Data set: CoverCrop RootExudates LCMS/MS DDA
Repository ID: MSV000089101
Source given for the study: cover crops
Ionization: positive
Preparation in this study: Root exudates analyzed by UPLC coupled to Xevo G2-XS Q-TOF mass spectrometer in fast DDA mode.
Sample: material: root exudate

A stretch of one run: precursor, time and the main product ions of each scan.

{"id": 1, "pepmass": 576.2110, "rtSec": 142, "peak_mz": [435.110,436.114,363.098,436.142,345.080,299.115,328.232,438.108,506.154,86.099,343.120,513.140,247.120,295.092,417.253,554.206,331.116,281.155,302.159,161.058,269.112,351.072,541.261,245.107,301.095,372.159,440.155,559.215], "y": [9999,1797,799,681,434,424,415,395,365,326,326,296,276,267,267,267,257,247,247,237,237,227,227,217,217,217,217,217]}

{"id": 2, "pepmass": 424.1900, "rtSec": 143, "peak_mz": [244.156,226.143,406.210,388.196,245.169,227.149,262.167,388.213,245.157,226.157,407.217,407.197,317.201,370.172,262.181,335.207,208.134,213.122,85.033,229.102,142.122,258.039,413.975,406.180,127.051,274.167], "y": [9999,3061,1954,1374,740,715,663,611,563,521,402,323,294,294,292,281,277,263,259,241,223,223,219,214,210,205]}

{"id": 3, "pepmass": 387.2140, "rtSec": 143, "peak_mz": [246.131,144.100,225.161,370.194,208.131,286.165,144.108,214.142,244.152,100.113,286.176,178.128,84.089,108.081,305.137,156.001,84.081,277.963,252.109,352.186,246.146,126.059,114.091,268.155,369.217,216.122,214.149,215.105], "y": [9999,9472,5751,4709,4572,4543,4423,4165,3923,2802,2422,2391,2389,2301,2272,2242,2153,2005,1858,1858,1711,1681,1651,1614,1589,1534,1466,1445]}

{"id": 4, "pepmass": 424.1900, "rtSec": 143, "peak_mz": [244.153,226.146,388.202,406.201,245.164,406.220,388.190,262.165,178.122,144.068,227.148,389.198,406.163,85.027,112.110,85.031,231.083,190.129,424.186,178.128,407.204,218.097,349.189,371.180,274.133,310.179,257.064,370.210], "y": [9999,5029,2442,1864,1586,1567,1180,862,667,615,510,487,419,387,336,326,293,270,270,266,250,246,246,242,235,235,229,229]}

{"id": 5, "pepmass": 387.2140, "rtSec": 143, "peak_mz": [144.103,286.173,246.133,214.143,246.144,208.131,370.199,84.080,286.161,387.215,126.057,232.155,190.096,190.120,246.121,216.121,122.067,370.181,200.106,239.150,80.050,259.130,225.154,110.100,132.064,225.162,226.139,114.054], "y": [9999,7157,6908,6161,4365,3249,2746,2666,2467,2464,2422,2422,2054,1992,1950,1900,1809,1655,1625,1625,1533,1533,1517,1503,1471,1440,1440,1410]}

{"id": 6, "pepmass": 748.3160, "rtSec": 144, "peak_mz": [730.318,748.326,731.318,244.155,406.211,244.174,262.085,712.301], "y": [9999,8881,2318,1910,525,462,245,212]}

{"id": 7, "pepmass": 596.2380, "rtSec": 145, "peak_mz": [578.243,578.268,579.251,232.154,406.213,214.152,214.137,255.059,232.162,448.177,139.923,364.123,579.227,85.034,596.238,85.029,321.109,525.151,533.155,326.035,418.163,133.065,520.528,588.212,512.229,551.208,561.248,578.211], "y": [9999,6454,4238,4108,3008,2722,2184,1617,1494,1387,1310,1104,1078,1040,997,963,873,873,847,770,770,719,668,668,642,642,642,642]}

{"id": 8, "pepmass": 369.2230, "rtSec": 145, "peak_mz": [297.182,297.192,298.185,112.114,95.059,112.121,267.176,238.149,98.107,208.072,130.067,144.103,178.092,162.049,208.132,352.196,226.079,310.199,253.092,141.149,164.126,173.096,227.061,249.888,293.127,178.125,198.085,340.231], "y": [9999,3598,1560,1526,1407,1203,1034,881,831,814,729,712,695,661,661,661,610,593,576,559,559,559,559,559,559,525,525,525]}

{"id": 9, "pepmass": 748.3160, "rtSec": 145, "peak_mz": [730.317,748.326,731.318,244.151,244.162,580.405,406.203,371.051,226.144,712.308], "y": [9999,7035,1866,1083,636,337,308,300,279,247]}

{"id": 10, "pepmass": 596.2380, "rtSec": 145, "peak_mz": [578.247,214.151,232.155,579.243,579.269,214.139,279.097,233.162,175.059,578.278,388.177,255.055,111.053,404.196,215.151,157.043,256.208,435.171,451.116,502.515,184.126,550.126,181.049,385.068,215.104,345.145,386.179,464.244], "y": [9999,4133,2732,2436,2367,2295,1531,1478,1461,1461,1322,1160,1114,951,859,841,835,835,765,673,649,649,603,603,580,580,580,580]}

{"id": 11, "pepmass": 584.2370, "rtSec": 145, "peak_mz": [566.251,567.248,244.153,566.234,200.101,548.248,244.167,229.079,524.119,262.157,525.260,441.226,567.214,406.904,422.208,512.242,412.188,566.302,423.084,422.102,236.093,468.871,214.141,303.127,127.037,206.118,248.032,421.186], "y": [9999,3935,3825,3503,1083,834,804,786,786,749,734,682,648,646,646,646,594,594,577,542,524,524,489,472,454,454,454,454]}

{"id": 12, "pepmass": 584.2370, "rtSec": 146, "peak_mz": [566.246,244.155,566.267,567.254,244.163,568.293,242.154,226.145,548.243,568.259,280.125,370.189,483.160,162.130,451.058,458.207,567.229,500.162,259.093,190.129,228.160,383.141,157.051,378.211,232.060,549.244,548.255,565.278], "y": [9999,4917,3286,2690,2002,1261,1022,920,920,824,818,801,801,716,716,716,716,699,682,648,648,648,562,562,528,512,511,511]}

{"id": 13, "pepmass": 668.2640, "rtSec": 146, "peak_mz": [214.143,214.159,568.194,215.145,522.220,256.147,530.047,346.181,537.243,348.968,382.117,539.628,624.248,307.012,459.172,502.048,579.143,216.977,239.055,571.247,127.072,477.145,496.674,549.229,607.139,413.960,424.101,441.942], "y": [9999,6125,4625,4038,3818,3157,2423,1982,1982,1762,1762,1762,1615,1542,1542,1542,1542,1468,1468,1468,1395,1395,1395,1395,1395,1322,1322,1322]}

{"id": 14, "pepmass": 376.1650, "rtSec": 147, "peak_mz": [244.155,358.189,226.145,178.130,340.183,178.118,84.051,215.168,144.066,359.184,262.099,245.152,323.196,234.125,156.105,220.074,301.078,242.971,97.035,340.169,245.098,282.093,173.061,272.075,215.153,223.050,349.213,167.040], "y": [9999,5571,4567,1462,1148,979,904,904,853,778,753,728,677,652,577,577,577,552,527,508,502,477,427,427,414,414,414,389]}

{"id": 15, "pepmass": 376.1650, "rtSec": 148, "peak_mz": [244.153,358.193,178.129,226.142,226.154,245.163,282.094,124.048,322.176,240.095,333.162,245.152,258.097,187.145,323.195,214.156,114.091,202.054,215.157,139.074,248.057,246.163,96.042,302.135,144.065,145.035,283.096,228.105], "y": [9999,3889,1567,1487,779,693,595,564,523,513,513,496,492,472,460,451,431,431,420,410,410,400,390,379,369,348,338,318]}

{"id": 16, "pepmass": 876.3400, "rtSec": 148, "peak_mz": [876.338,858.327,859.327,512.312,859.206,804.334,232.153,670.277,686.298,214.144,613.204,590.946,131.033,382.160,554.241,737.068,133.043,465.210,631.118,714.955,858.414,447.031,620.526,772.913,107.048,255.048,559.610,839.649], "y": [9999,4021,995,465,439,401,265,259,252,246,246,194,168,168,168,142,136,136,136,136,136,129,129,129,123,123,123,123]}

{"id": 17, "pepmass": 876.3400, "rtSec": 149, "peak_mz": [876.339,858.322,859.341,858.351,727.344,232.157,481.488,859.310,536.244,214.152,452.409,858.274,551.271,541.330,570.634,859.425,502.145,668.279,435.078,534.148,859.375,269.065,132.072,273.056,235.068,536.225,554.239,686.304], "y": [9999,1488,1176,550,341,290,253,241,207,197,186,186,181,166,166,160,155,155,140,134,134,124,114,109,103,103,103,103]}

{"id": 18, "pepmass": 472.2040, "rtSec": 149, "peak_mz": [292.166,214.087,195.015,151.075,292.139,384.152,412.198,359.201,454.123,281.105,319.051,395.093,375.048,229.102,296.128,353.100,455.083,269.147,257.029,384.246,285.014,436.241,443.152,248.079,251.133,262.107,294.172,303.135], "y": [9999,2400,2350,2201,2050,2050,2050,2000,2000,1950,1950,1950,1900,1849,1700,1700,1500,1400,1350,1350,1300,1300,1250,1200,1200,1200,1200,1200]}

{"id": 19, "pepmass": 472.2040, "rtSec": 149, "peak_mz": [292.163,228.113,310.662,293.168,437.112,244.163,256.168,233.098,367.203,255.109,455.302,214.149,419.157,349.125,208.135,380.125,100.113,282.171,352.194,225.124,259.103,269.121,310.095,352.115,283.168,454.175,208.075,466.059], "y": [9999,2202,1672,1649,1468,1061,979,958,918,897,816,795,795,754,734,734,714,693,693,673,632,612,612,612,591,591,571,571]}

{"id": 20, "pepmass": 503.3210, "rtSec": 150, "peak_mz": [228.161,246.172,228.173,293.080,241.158,229.160,243.184,225.098,268.108,355.198,420.140,152.037,176.112,206.790,241.128,271.099,312.044,231.096,334.137,373.073,450.229,199.065,336.197,400.066,273.982,470.187,116.080,118.091], "y": [9999,7109,1492,637,525,490,439,396,361,353,318,284,284,284,284,284,284,258,258,258,249,241,241,232,224,224,215,215]}

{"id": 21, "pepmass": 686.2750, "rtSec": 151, "peak_mz": [668.278,669.292,214.143,232.159,346.184,669.267,496.245,256.069,196.136,157.062,670.283,456.056,232.145,255.047,186.074,364.199,445.026,489.942,581.404,606.303,642.378,130.062,356.160,424.151,643.005,215.151,498.250,627.142], "y": [9999,1680,1628,1191,1156,955,594,549,539,468,459,441,356,306,270,270,270,270,270,243,234,225,225,225,225,216,216,216]}

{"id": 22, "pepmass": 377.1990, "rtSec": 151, "peak_mz": [323.197,214.147,178.124,98.100,126.061,360.206,218.132,360.171,214.136,324.203,196.141,112.109,232.152,294.138,305.181,228.153,179.133,108.049,195.154,330.138,101.030,81.075,232.162,196.149,224.132,129.053,277.981,319.106], "y": [9999,6254,5869,2285,1863,1533,1330,1330,1319,1299,1278,1189,1095,1064,1033,972,970,923,923,845,829,782,735,726,673,657,657,657]}

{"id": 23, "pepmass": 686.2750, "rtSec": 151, "peak_mz": [668.281,669.274,214.142,232.153,70.073,214.135,232.164,478.228,461.463,346.184,442.034,536.243,406.203,669.118,426.205,583.551,669.323,496.245,358.157,370.652,391.141,554.154,554.241,200.120,670.203,371.061,447.007,515.073], "y": [9999,3200,1472,831,548,481,416,385,334,325,325,325,317,317,274,265,257,240,231,223,223,223,223,214,214,206,206,206]}

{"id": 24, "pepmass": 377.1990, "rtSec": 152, "peak_mz": [323.196,178.122,214.143,257.102,214.152,324.198,144.072,323.219,360.164,100.038,244.068,153.074,232.180,132.070,275.995,294.138,195.059,79.059,246.177,72.044,242.141,178.134,196.157,176.118,160.108,196.130,245.189,281.143], "y": [9999,4638,2240,1450,1406,1286,1193,1122,1081,944,876,848,848,835,780,739,731,698,698,684,671,616,616,588,575,561,561,561]}

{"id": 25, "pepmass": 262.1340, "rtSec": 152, "peak_mz": [244.163,244.149,226.147,165.103,144.063,79.060,162.075,146.071,99.052,178.120,96.052,91.055,112.112,96.045,233.100,110.099,158.099,116.074,163.046,92.057,109.031,203.095,198.150,136.041,203.969,85.033,119.073,122.063], "y": [9999,7685,4836,3720,3435,2776,1831,1774,1632,1545,1326,1288,1230,1219,1144,1059,1059,1001,1001,944,915,915,887,859,830,801,801,801]}

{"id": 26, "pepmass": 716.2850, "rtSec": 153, "peak_mz": [698.292,376.198,519.136,699.285,549.246,593.035,441.084,673.197,557.253,611.047,697.240,619.014,244.161,262.172,662.271,374.166,699.244,261.135,367.689,471.076,569.188,680.269,698.338,208.127,358.041,520.126,628.795,308.078], "y": [9999,1826,1693,1273,1162,774,747,720,691,691,664,637,609,609,609,581,581,553,553,553,553,553,553,526,526,526,526,498]}

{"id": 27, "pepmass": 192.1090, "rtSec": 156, "peak_mz": [110.061,92.066,55.059,118.037,134.099,83.086,82.057,146.058,149.028,160.120,55.021,91.056,122.091,144.084,109.956,103.028,135.072,159.098,119.076,163.087,77.037,147.088,83.079,98.063,123.051,131.074,150.051,161.115], "y": [9999,3149,1682,1499,1499,1468,1284,1224,1193,1162,1131,1101,1101,1009,948,917,917,887,856,856,826,826,795,765,765,765,765,765]}

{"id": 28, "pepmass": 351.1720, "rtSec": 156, "peak_mz": [280.168,90.060,333.178,100.120,219.118,218.075,206.095,152.078,204.071,188.069,279.071,236.083,262.145,139.081,214.141,255.169,323.113,280.150,175.082,148.078,180.085,220.063,220.831,260.085,261.102,292.166,293.182,114.064], "y": [9999,8804,8702,8277,7668,6788,5943,5624,5200,4775,4351,4245,4245,4139,4033,3925,3925,3816,3500,3184,3184,3184,3184,3184,3184,3078,3078,2971]}

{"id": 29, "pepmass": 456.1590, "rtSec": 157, "peak_mz": [251.052,219.034,303.131,280.118,212.114,319.134,339.047,411.179,257.069,323.020,354.174,440.225,372.140,294.183,439.318,187.113,260.128,316.179,439.124,229.072,270.107,301.103,384.082,230.105,421.193,265.086,324.927,368.222], "y": [9999,1267,1116,984,965,889,889,851,792,776,738,738,700,681,681,624,624,624,586,568,568,568,568,549,549,530,530,530]}

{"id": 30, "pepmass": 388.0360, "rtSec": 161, "peak_mz": [370.053,214.150,238.023,370.072,306.118,128.069,208.989,84.054,242.984,242.145,212.131,97.025,96.049,81.065,201.872,144.064,166.061,178.131,352.047,224.138,229.264,260.154,93.073,339.197,256.183,268.093,307.134,198.087], "y": [9999,2929,1831,1627,1499,1431,1317,1226,1203,1158,1090,1067,999,976,954,908,886,863,840,817,727,727,704,704,681,659,659,636]}
